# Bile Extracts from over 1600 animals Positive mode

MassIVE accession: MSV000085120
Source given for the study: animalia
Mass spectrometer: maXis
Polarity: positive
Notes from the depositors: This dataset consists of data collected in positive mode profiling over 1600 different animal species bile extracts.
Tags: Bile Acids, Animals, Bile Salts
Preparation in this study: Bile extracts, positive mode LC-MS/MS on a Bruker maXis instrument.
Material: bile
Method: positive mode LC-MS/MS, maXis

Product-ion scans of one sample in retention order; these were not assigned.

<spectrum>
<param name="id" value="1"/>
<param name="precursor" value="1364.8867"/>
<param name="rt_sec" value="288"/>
<peak_mz>470.285 471.289 917.586 448.303 918.587 466.317 449.306 895.603 472.293 896.608 430.293 465.330 690.929 919.596 691.432 467.321 897.611 431.296 450.311</peak_mz>
<abundance>100 29 13 11 8 6 5 5 5 4 3 3 2 2 2 2 2 1 1</abundance>
</spectrum>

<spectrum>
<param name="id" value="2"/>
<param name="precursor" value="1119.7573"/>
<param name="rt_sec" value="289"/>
<peak_mz>448.302 895.605 430.293 449.307 896.608 431.296 897.613 450.310 412.285 432.298 898.612 355.258 895.392</peak_mz>
<abundance>100 38 37 29 23 12 7 4 3 3 2 2 1</abundance>
</spectrum>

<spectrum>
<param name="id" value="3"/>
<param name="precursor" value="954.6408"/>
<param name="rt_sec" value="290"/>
<peak_mz>471.319 489.330 396.287 414.298 472.322 490.334 339.266 397.290 448.304 415.300 133.059 507.340 340.267 473.325 321.256 491.336 449.308 430.293 368.294 398.294 355.260 508.341 470.289 201.162 322.259 416.304 215.103 215.180 431.298</peak_mz>
<abundance>100 98 63 35 32 30 22 19 12 10 9 7 6 6 5 5 4 4 3 3 2 2 2 2 2 2 1 1 1</abundance>
</spectrum>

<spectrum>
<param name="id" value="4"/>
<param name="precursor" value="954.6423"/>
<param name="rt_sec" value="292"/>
<peak_mz>471.320 489.331 396.287 414.298 472.323 490.331 339.265 397.290 430.295 448.304 415.303 470.285 133.057 340.271 321.253 507.345 473.328 491.340 431.295 368.288 488.337 398.294 449.314 412.284 337.246 502.311 503.305 506.349 505.319 355.264 201.159 413.293 452.312 322.260 571.258 446.289</peak_mz>
<abundance>100 93 70 37 29 28 23 18 15 12 10 10 9 8 8 7 6 5 5 4 4 4 4 4 4 3 3 3 3 3 3 2 2 2 2 2</abundance>
</spectrum>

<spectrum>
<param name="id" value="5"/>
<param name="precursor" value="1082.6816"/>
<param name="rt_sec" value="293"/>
<peak_mz>430.293 448.302 414.297 431.294 432.308 449.307 412.280 355.258 415.300 337.251 177.162 459.342 457.328 441.334 450.310 433.306 423.321 413.287 431.198 633.332 458.347 339.264 442.330 356.262 189.158 338.258 446.291 460.360 414.224 177.124 633.370 638.385 321.251 449.227 546.352 448.167</peak_mz>
<abundance>100 84 27 25 24 24 13 12 10 10 8 8 7 6 6 5 5 4 3 3 3 3 3 2 2 2 2 2 2 2 2 2 2 2 2 2</abundance>
</spectrum>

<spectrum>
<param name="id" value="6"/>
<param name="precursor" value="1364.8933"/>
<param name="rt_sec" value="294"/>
<peak_mz>470.285 472.301 471.290 448.304 432.309 473.305 917.586 919.603 449.308 465.332 897.620 430.294 467.346 466.323 898.625 433.310 918.591 414.299 899.638 896.609 895.611 920.607 412.284 468.270 431.294 935.567 463.313 468.345 464.324 474.308 899.578 900.604 415.300 450.308 921.622 936.569</peak_mz>
<abundance>100 54 32 20 14 13 9 8 7 6 6 6 5 5 4 4 4 3 3 3 3 2 2 2 2 2 2 2 2 2 1 1 1 1 1 1</abundance>
</spectrum>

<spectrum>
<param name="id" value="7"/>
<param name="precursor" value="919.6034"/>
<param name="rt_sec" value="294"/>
<peak_mz>470.286 472.301 471.290 473.306 430.294 414.299 448.303 474.310 412.282 415.304 432.306 431.297 433.314 337.253 449.313 413.286 454.293</peak_mz>
<abundance>100 56 30 14 4 4 3 2 2 2 2 2 2 1 1 1 1</abundance>
</spectrum>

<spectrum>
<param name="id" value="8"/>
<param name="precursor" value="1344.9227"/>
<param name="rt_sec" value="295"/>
<peak_mz>448.304 430.292 432.309 449.308 412.283 895.602 414.299 431.296 896.610 433.312 413.288 897.615 450.313 898.629 415.300 879.597 899.632 434.312 880.620 337.253 355.262</peak_mz>
<abundance>100 43 37 31 29 18 14 14 11 10 9 8 7 4 4 2 2 2 1 1 1</abundance>
</spectrum>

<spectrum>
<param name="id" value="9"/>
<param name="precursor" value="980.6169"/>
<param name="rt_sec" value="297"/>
<peak_mz>381.312 430.294 399.321 448.305 363.303 417.333 412.282 382.317 400.326 479.281 470.282 431.290 529.330 364.305 418.340 337.253 435.348 449.309 414.296 529.298 461.268 528.321 413.289 453.349 530.331 432.310 471.286 535.334 158.078 355.256 480.287 462.277 255.209 533.308 497.293 531.322</peak_mz>
<abundance>100 83 66 63 49 42 38 34 26 25 24 19 18 17 16 15 15 14 14 13 13 12 11 9 9 9 9 8 7 7 7 6 6 6 5 5</abundance>
</spectrum>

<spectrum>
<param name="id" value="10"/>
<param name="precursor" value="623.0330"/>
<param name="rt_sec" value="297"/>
<peak_mz>540.006 623.029 477.986 558.017 475.992 455.985 393.965 415.973 413.978 541.007 331.951 351.953 289.939 457.982 373.963 395.961 269.939 353.955 477.893 125.990 494.001 291.935 333.956 411.973 391.978 349.965 287.949 415.930 311.945 476.993 352.945 416.957 329.957 292.925 478.994 559.025</peak_mz>
<abundance>100 92 40 37 23 21 20 19 13 13 10 8 6 6 6 6 5 5 5 5 5 5 5 4 4 4 4 4 4 3 3 3 3 3 3 3</abundance>
</spectrum>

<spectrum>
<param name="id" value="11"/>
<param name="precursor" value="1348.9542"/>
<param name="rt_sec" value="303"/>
<peak_mz>450.319 432.309 414.298 899.635 451.323 433.312 900.639 415.301 901.641 452.326 434.315 416.305 897.621 448.304 898.621</peak_mz>
<abundance>100 82 55 28 28 23 17 16 5 4 4 2 2 1 1</abundance>
</spectrum>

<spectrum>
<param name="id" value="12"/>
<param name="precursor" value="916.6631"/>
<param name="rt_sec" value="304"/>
<peak_mz>414.299 472.302 470.287 432.308 415.302 450.320 433.314 471.288 430.293 412.286 448.306 473.310 451.325 339.265 416.304 431.299 158.079 413.291 506.279 298.272 434.315 201.163 449.305 466.325 488.260 321.255 337.252 238.141 340.274 467.348 446.278 526.314 452.335</peak_mz>
<abundance>100 85 57 48 27 22 13 10 9 7 6 6 6 5 4 3 3 2 2 2 2 2 2 1 1 1 1 1 1 1 1 1 1</abundance>
</spectrum>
